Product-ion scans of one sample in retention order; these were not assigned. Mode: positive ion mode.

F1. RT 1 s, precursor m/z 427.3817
203.124; 100%,
204.128; 60%,
139.067; 30%,
185.117; 25%,
70.997; 20%,
186.114; 14%,
56.999; 13%,
140.093; 13%,
121.104; 13%,
71.981; 4%,
149.057; 3%,
57.979; 3%,
166.993; 2%,
95.068; 2%

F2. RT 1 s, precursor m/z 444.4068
203.067; 100%,
185.038; 26%,
139.119; 13%,
71.085; 11%,
56.973; 6%,
121.060; 4%,
315.207; 3%,
167.097; 2%

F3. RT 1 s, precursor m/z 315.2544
139.107; 100%,
203.076; 86%,
149.074; 55%,
91.029; 50%,
121.084; 49%,
92.031; 47%,
56.965; 40%,
54.959; 38%,
185.078; 34%,
81.051; 33%,
226.105; 33%,
97.110; 24%,
227.122; 23%,
95.039; 19%

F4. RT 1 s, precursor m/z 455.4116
231.107; 100%,
167.028; 21%,
159.185; 17%,
113.086; 12%,
70.978; 10%,
437.116; 10%,
213.054; 10%,
148.871; 8%,
276.020; 8%,
81.086; 6%,
314.963; 5%,
156.965; 5%,
146.851; 5%,
332.275; 5%

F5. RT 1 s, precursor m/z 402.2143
225.066; 100%,
98.994; 91%,
295.093; 67%,
239.048; 65%,
221.063; 55%,
299.016; 33%,
149.057; 25%,
313.048; 23%,
166.974; 18%,
227.017; 15%,
73.045; 12%,
91.014; 10%,
281.070; 6%,
55.041; 3%

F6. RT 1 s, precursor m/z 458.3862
127.168; 100%,
203.063; 56%,
242.940; 27%,
247.863; 27%,
186.952; 26%,
199.163; 26%,
154.900; 22%,
405.079; 20%,
113.038; 18%,
275.808; 18%,
322.100; 17%,
288.734; 17%,
387.151; 17%,
302.896; 16%

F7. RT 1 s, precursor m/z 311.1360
239.059; 100%,
221.090; 79%,
225.075; 35%,
91.085; 20%,
73.013; 18%,
56.939; 6%,
226.782; 3%,
68.976; 3%,
227.105; 3%,
111.099; 2%,
97.044; 2%,
238.196; 2%

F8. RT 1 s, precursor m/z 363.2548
149.067; 100%,
56.974; 35%,
251.008; 8%,
99.025; 3%,
208.978; 3%,
345.332; 2%,
206.869; 2%

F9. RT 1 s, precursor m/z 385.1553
227.015; 100%,
225.036; 66%,
241.079; 46%,
222.967; 44%,
301.088; 31%,
239.098; 27%,
73.003; 23%,
148.947; 22%,
226.028; 22%,
91.065; 20%,
221.083; 20%,
167.027; 20%,
298.979; 17%,
239.996; 16%

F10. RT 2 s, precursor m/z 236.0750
219.041; 100%,
56.952; 75%,
180.134; 59%,
94.987; 49%,
141.027; 37%,
58.030; 26%,
179.047; 23%,
208.153; 10%,
107.044; 10%,
77.030; 8%,
176.033; 8%,
220.062; 7%,
105.082; 7%,
158.905; 6%

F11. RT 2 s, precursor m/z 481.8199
425.814; 100%,
407.877; 79%,
392.030; 30%,
65.014; 30%,
345.027; 25%,
380.274; 25%,
408.495; 23%,
463.812; 23%,
389.996; 23%,
257.124; 22%,
425.363; 21%,
278.828; 20%,
435.835; 18%,
454.124; 17%

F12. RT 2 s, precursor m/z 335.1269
148.965; 100%,
120.963; 40%,
57.002; 11%,
240.871; 10%,
288.883; 9%,
186.925; 9%,
98.937; 8%,
184.912; 8%,
215.045; 8%,
289.309; 7%,
132.979; 6%,
71.011; 6%,
256.877; 6%,
275.019; 5%

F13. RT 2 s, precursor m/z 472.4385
454.304; 100%,
413.701; 95%,
444.262; 81%,
148.993; 72%,
171.985; 71%,
83.051; 67%,
348.862; 64%,
225.169; 61%,
325.978; 60%,
299.997; 60%,
382.096; 60%,
133.173; 55%,
213.027; 51%,
245.248; 42%

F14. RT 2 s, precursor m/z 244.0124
83.028; 100%,
54.974; 86%,
73.001; 23%,
160.023; 20%,
216.040; 18%,
84.979; 12%,
157.863; 7%,
111.985; 7%,
226.127; 6%,
129.879; 5%,
188.018; 5%,
131.896; 5%,
162.019; 4%,
169.917; 4%

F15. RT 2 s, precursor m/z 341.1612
99.083; 100%,
91.077; 73%,
72.976; 65%,
324.872; 18%,
55.013; 15%,
325.322; 8%,
81.056; 5%,
323.189; 5%,
70.959; 3%,
74.926; 3%,
224.996; 2%

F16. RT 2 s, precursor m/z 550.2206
239.121; 100%,
240.052; 92%,
223.139; 73%,
227.042; 62%,
300.902; 59%,
296.058; 58%,
221.047; 57%,
241.166; 53%,
372.092; 52%,
225.935; 46%,
299.988; 45%,
241.866; 41%,
222.130; 40%,
225.059; 35%

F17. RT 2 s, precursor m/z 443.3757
239.046; 100%,
221.108; 75%,
149.033; 25%,
167.053; 22%,
299.138; 14%,
91.014; 13%,
72.981; 12%,
354.962; 12%,
285.052; 8%,
298.807; 5%,
280.941; 4%,
269.018; 4%,
220.750; 4%,
281.322; 3%

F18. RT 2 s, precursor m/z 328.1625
239.064; 100%,
221.059; 78%,
224.974; 34%,
98.943; 15%,
73.016; 10%,
91.028; 7%,
227.011; 5%,
123.093; 4%,
57.009; 4%,
238.038; 4%,
233.831; 4%,
111.145; 2%,
239.876; 2%,
95.040; 2%

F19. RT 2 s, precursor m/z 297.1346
227.114; 100%,
224.996; 32%,
91.078; 27%,
72.951; 19%,
228.903; 17%,
54.947; 14%,
283.121; 14%,
56.984; 14%,
81.102; 13%,
225.966; 11%,
280.949; 9%,
85.098; 7%,
74.935; 6%,
69.055; 6%

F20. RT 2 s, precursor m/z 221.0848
148.962; 100%,
91.088; 27%,
72.989; 26%,
93.065; 15%,
75.027; 12%,
177.126; 8%,
208.965; 8%,
205.141; 5%,
121.087; 4%,
163.008; 4%,
94.968; 4%,
56.946; 4%,
73.964; 4%,
68.998; 4%

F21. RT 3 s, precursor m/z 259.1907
174.947; 100%,
158.881; 94%,
56.947; 83%,
111.064; 82%,
101.100; 81%,
214.921; 72%,
95.077; 60%,
129.012; 60%,
203.136; 51%,
241.237; 45%,
146.907; 44%,
54.957; 43%,
82.984; 41%,
133.033; 36%

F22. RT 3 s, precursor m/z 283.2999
142.021; 100%,
88.104; 38%,
54.925; 11%

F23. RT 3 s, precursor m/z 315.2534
204.225; 100%,
260.137; 97%,
140.098; 68%,
139.007; 64%,
227.072; 62%,
71.005; 61%,
203.229; 50%,
121.116; 49%,
81.051; 44%,
149.995; 41%,
202.872; 39%,
93.012; 36%,
95.061; 35%,
83.042; 34%

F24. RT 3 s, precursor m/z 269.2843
99.032; 100%,
54.934; 32%,
69.035; 7%,
81.016; 7%,
71.053; 6%,
83.088; 5%,
125.113; 4%,
123.106; 3%,
97.019; 3%,
111.011; 3%,
109.138; 2%,
149.028; 2%,
153.005; 2%,
95.012; 2%

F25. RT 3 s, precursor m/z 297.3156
226.993; 100%,
224.939; 28%,
72.986; 23%,
91.019; 22%,
56.977; 17%,
54.981; 16%,
68.997; 14%,
229.019; 12%,
226.067; 11%,
74.992; 10%,
281.096; 10%,
93.061; 8%,
70.988; 8%,
82.982; 8%

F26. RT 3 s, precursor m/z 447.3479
149.045; 100%,
149.983; 49%,
362.036; 29%,
71.056; 21%,
361.039; 11%,
167.029; 7%,
90.945; 7%,
224.069; 7%,
73.059; 7%,
431.998; 5%,
344.166; 5%,
168.094; 5%,
359.988; 4%,
327.914; 4%

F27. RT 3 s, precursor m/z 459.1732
225.023; 100%,
300.178; 69%,
226.066; 62%,
166.973; 56%,
221.025; 55%,
148.931; 55%,
239.025; 41%,
239.958; 41%,
222.101; 39%,
370.024; 35%,
296.058; 28%,
150.019; 27%,
298.994; 24%,
73.050; 23%

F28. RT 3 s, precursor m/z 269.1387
99.021; 100%,
100.099; 45%,
158.103; 18%,
55.923; 14%,
70.903; 14%,
83.052; 5%,
125.064; 5%,
69.943; 4%,
113.031; 4%,
58.891; 4%,
155.182; 4%,
102.936; 3%,
252.033; 3%,
68.998; 3%

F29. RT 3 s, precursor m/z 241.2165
57.088; 100%,
55.004; 78%,
223.091; 71%,
109.015; 58%,
84.914; 57%,
185.037; 52%,
83.047; 51%,
68.985; 48%,
159.054; 48%,
70.962; 45%,
156.965; 33%,
72.937; 32%,
95.117; 31%,
113.949; 29%

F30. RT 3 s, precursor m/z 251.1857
235.168; 100%,
58.983; 85%,
196.146; 45%,
56.987; 30%,
101.076; 27%,
234.006; 25%,
121.051; 22%,
223.910; 22%,
99.026; 21%,
119.928; 20%,
68.930; 17%,
60.011; 17%,
178.952; 17%,
192.116; 15%

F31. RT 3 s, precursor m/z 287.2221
99.027; 100%,
111.042; 61%,
69.009; 33%,
54.927; 24%,
271.053; 23%,
269.033; 18%,
161.922; 17%,
62.917; 16%,
81.038; 15%,
124.955; 14%,
160.920; 13%,
116.998; 12%,
135.057; 11%,
226.920; 10%

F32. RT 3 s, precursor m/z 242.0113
125.988; 100%,
157.923; 86%,
215.998; 65%,
86.116; 62%,
88.115; 55%,
214.177; 39%,
111.086; 37%,
159.979; 33%,
114.144; 27%,
81.092; 26%,
92.916; 22%,
91.034; 20%,
121.079; 20%,
68.907; 18%

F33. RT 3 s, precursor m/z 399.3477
199.097; 100%,
57.087; 89%,
71.053; 79%,
129.085; 71%,
111.013; 67%,
300.242; 60%,
88.088; 60%,
85.107; 60%,
200.137; 57%,
143.025; 44%,
258.790; 42%,
54.919; 38%,
83.008; 36%,
254.998; 33%

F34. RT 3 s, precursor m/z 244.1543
83.006; 100%,
54.891; 83%,
159.951; 54%,
73.009; 26%,
215.926; 24%,
226.176; 19%,
111.984; 17%,
84.874; 11%,
157.893; 9%,
130.016; 7%,
131.981; 7%,
170.199; 5%,
57.988; 5%,
213.869; 5%

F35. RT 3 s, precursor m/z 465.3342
432.178; 100%,
361.240; 94%,
362.126; 92%,
343.995; 60%,
225.161; 49%,
360.050; 44%,
72.921; 35%,
345.932; 34%,
170.968; 32%,
91.980; 30%,
283.125; 29%,
299.079; 28%,
240.971; 28%,
97.052; 24%

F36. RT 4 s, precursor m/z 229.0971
100.069; 100%,
107.995; 33%,
68.993; 22%,
114.066; 14%,
54.979; 10%,
115.059; 10%,
95.050; 7%,
151.068; 6%,
109.111; 6%,
105.023; 6%,
57.058; 5%,
83.039; 5%,
88.004; 5%,
144.972; 4%

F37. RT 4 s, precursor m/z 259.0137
215.000; 100%,
101.006; 91%,
110.953; 84%,
159.056; 66%,
95.112; 55%,
128.956; 50%,
99.068; 48%,
56.986; 43%,
241.013; 41%,
70.989; 40%,
97.093; 40%,
161.128; 39%,
121.138; 38%,
185.102; 37%

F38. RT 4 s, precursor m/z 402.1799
298.150; 100%,
227.050; 96%,
227.963; 90%,
225.939; 78%,
148.873; 78%,
71.102; 63%,
242.049; 59%,
224.970; 47%,
299.915; 43%,
296.215; 42%,
224.035; 40%,
241.135; 39%,
169.000; 31%,
166.884; 28%

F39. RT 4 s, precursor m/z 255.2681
56.987; 100%,
83.112; 44%,
55.013; 44%,
70.913; 41%,
135.061; 36%,
97.057; 36%,
95.030; 31%,
114.114; 31%,
123.161; 29%,
80.979; 29%,
110.973; 29%,
237.229; 27%,
167.059; 27%,
109.068; 26%

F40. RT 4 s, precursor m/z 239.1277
220.989; 100%,
91.103; 55%,
73.067; 46%,
44.901; 24%,
105.015; 18%,
89.109; 15%,
56.916; 15%,
123.011; 10%,
163.114; 9%,
133.076; 9%,
58.962; 9%,
83.078; 8%,
94.980; 8%,
109.105; 7%

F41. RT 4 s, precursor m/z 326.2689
58.914; 100%,
56.971; 31%,
121.051; 29%,
71.041; 27%,
183.056; 19%,
89.089; 16%,
117.104; 13%,
308.215; 13%,
85.047; 12%,
165.142; 10%,
266.188; 9%,
72.928; 9%,
242.013; 8%,
97.012; 6%

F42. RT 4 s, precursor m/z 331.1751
98.943; 100%,
108.017; 19%,
90.943; 16%,
228.995; 14%,
271.144; 8%,
313.344; 7%,
71.043; 5%,
54.906; 5%,
148.878; 5%,
81.044; 5%,
177.068; 5%,
202.814; 4%,
174.869; 4%,
241.028; 4%

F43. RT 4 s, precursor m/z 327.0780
239.015; 100%,
221.065; 82%,
225.041; 37%,
98.957; 20%,
72.975; 10%,
56.922; 7%,
91.086; 7%,
226.926; 5%,
232.789; 4%,
234.138; 4%,
251.945; 3%,
85.045; 3%,
88.955; 3%,
267.915; 3%

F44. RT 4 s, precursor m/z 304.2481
111.103; 100%,
69.021; 38%,
99.027; 18%,
112.999; 11%,
215.159; 6%,
199.208; 4%,
73.026; 4%,
70.900; 4%,
54.935; 3%,
248.137; 3%,
83.023; 2%,
117.112; 2%,
241.093; 2%,
216.259; 2%

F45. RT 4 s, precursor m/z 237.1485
58.951; 100%,
121.018; 47%,
160.976; 46%,
56.969; 44%,
81.010; 44%,
83.071; 43%,
95.027; 37%,
69.064; 37%,
191.063; 34%,
162.946; 33%,
109.079; 33%,
107.093; 32%,
97.099; 32%,
93.069; 31%

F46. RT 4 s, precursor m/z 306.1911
98.979; 100%,
57.016; 12%,
73.030; 11%,
54.961; 11%,
163.884; 6%,
215.190; 5%,
222.033; 5%,
93.115; 5%,
83.067; 5%,
69.023; 5%,
95.933; 4%,
174.834; 4%,
88.970; 4%,
169.000; 4%

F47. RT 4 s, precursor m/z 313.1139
90.971; 100%,
225.150; 61%,
91.993; 53%,
54.907; 43%,
149.062; 42%,
149.985; 31%,
81.058; 29%,
98.979; 7%,
57.074; 5%,
226.028; 5%,
73.045; 3%,
99.965; 2%,
79.046; 2%,
97.080; 2%

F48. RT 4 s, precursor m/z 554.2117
222.951; 100%,
297.046; 87%,
241.120; 82%,
229.116; 75%,
354.907; 52%,
91.031; 52%,
302.258; 47%,
150.991; 45%,
299.112; 42%,
301.020; 41%,
373.031; 41%,
239.253; 40%,
238.906; 39%,
413.163; 32%

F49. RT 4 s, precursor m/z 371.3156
286.958; 100%,
91.101; 65%,
73.045; 64%,
356.999; 46%,
285.010; 35%,
355.164; 30%,
75.035; 23%,
270.971; 19%,
129.045; 17%,
146.982; 16%,
286.127; 16%,
110.994; 16%,
151.050; 13%,
101.137; 13%

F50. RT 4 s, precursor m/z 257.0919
56.994; 100%,
108.047; 59%,
71.098; 41%,
136.043; 32%,
142.082; 31%,
55.000; 30%,
69.030; 21%,
122.001; 21%,
183.201; 21%,
97.059; 20%,
121.087; 18%,
141.081; 17%,
81.115; 17%,
173.028; 16%

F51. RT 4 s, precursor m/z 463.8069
361.051; 100%,
431.031; 66%,
342.926; 23%,
358.991; 21%,
407.818; 15%,
73.086; 14%,
359.902; 13%,
425.764; 12%,
91.006; 9%,
167.017; 8%,
429.114; 8%,
225.027; 7%,
148.890; 7%,
389.775; 6%

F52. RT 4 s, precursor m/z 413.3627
85.097; 100%,
129.008; 94%,
111.127; 76%,
70.962; 60%,
188.869; 45%,
189.212; 45%,
394.902; 36%,
301.369; 34%,
300.968; 33%,
220.982; 32%,
313.135; 30%,
222.001; 28%,
145.012; 28%,
96.986; 27%

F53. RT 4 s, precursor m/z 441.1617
99.029; 100%,
353.105; 82%,
99.955; 44%,
130.053; 19%,
58.901; 16%,
215.065; 13%,
380.210; 12%,
425.108; 10%,
267.002; 9%,
184.129; 8%,
313.130; 8%,
134.946; 8%,
301.194; 7%,
72.035; 7%

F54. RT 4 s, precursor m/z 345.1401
222.038; 100%,
327.162; 30%,
203.949; 24%,
111.025; 16%,
83.020; 15%,
328.026; 14%,
129.028; 13%,
217.204; 11%,
135.057; 10%,
255.152; 10%,
95.116; 9%,
191.233; 9%,
184.948; 8%,
166.915; 8%

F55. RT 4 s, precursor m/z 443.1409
203.109; 100%,
185.081; 26%,
139.119; 13%,
71.059; 11%,
56.996; 6%,
121.030; 6%,
239.026; 4%,
315.235; 3%,
240.079; 3%,
167.051; 3%,
222.096; 2%,
149.040; 2%

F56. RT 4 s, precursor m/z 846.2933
239.039; 100%,
221.145; 72%,
225.011; 65%,
582.357; 61%,
294.919; 56%,
298.708; 41%,
160.941; 41%,
148.887; 40%,
241.060; 40%,
702.217; 38%,
410.036; 33%,
574.389; 31%,
367.109; 27%,
314.133; 25%

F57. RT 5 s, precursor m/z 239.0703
221.019; 100%,
91.077; 53%,
73.044; 52%,
88.940; 23%,
57.079; 17%,
133.015; 12%,
95.007; 11%,
123.039; 11%,
109.002; 10%,
81.007; 9%,
68.980; 8%,
58.965; 7%,
107.121; 7%,
97.001; 7%

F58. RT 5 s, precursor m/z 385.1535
129.045; 100%,
110.979; 56%,
147.043; 47%,
226.973; 30%,
227.989; 29%,
100.991; 26%,
71.101; 25%,
355.092; 24%,
242.017; 24%,
225.972; 22%,
240.959; 20%,
91.123; 14%,
166.978; 13%,
73.041; 13%

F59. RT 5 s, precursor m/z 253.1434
141.039; 100%,
98.977; 79%,
56.901; 79%,
197.012; 78%,
94.969; 34%,
123.099; 34%,
81.013; 33%,
179.135; 30%,
69.005; 27%,
109.025; 20%,
85.082; 18%,
97.082; 18%,
70.985; 16%,
235.206; 15%

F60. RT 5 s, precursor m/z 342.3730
56.985; 100%,
99.065; 71%,
85.053; 69%,
100.007; 54%,
91.055; 46%,
71.048; 46%,
325.777; 26%,
68.992; 24%,
73.924; 22%,
97.120; 19%,
168.828; 15%,
83.029; 14%,
98.062; 13%,
211.054; 12%

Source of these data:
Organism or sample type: Homo sapiens
MS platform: Orbitrap Eclipse
Sample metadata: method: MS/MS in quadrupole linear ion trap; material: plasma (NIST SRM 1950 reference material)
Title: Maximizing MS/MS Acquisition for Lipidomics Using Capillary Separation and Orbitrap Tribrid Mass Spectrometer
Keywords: lipidomics, nanoLC, tribrid instrument
Accession: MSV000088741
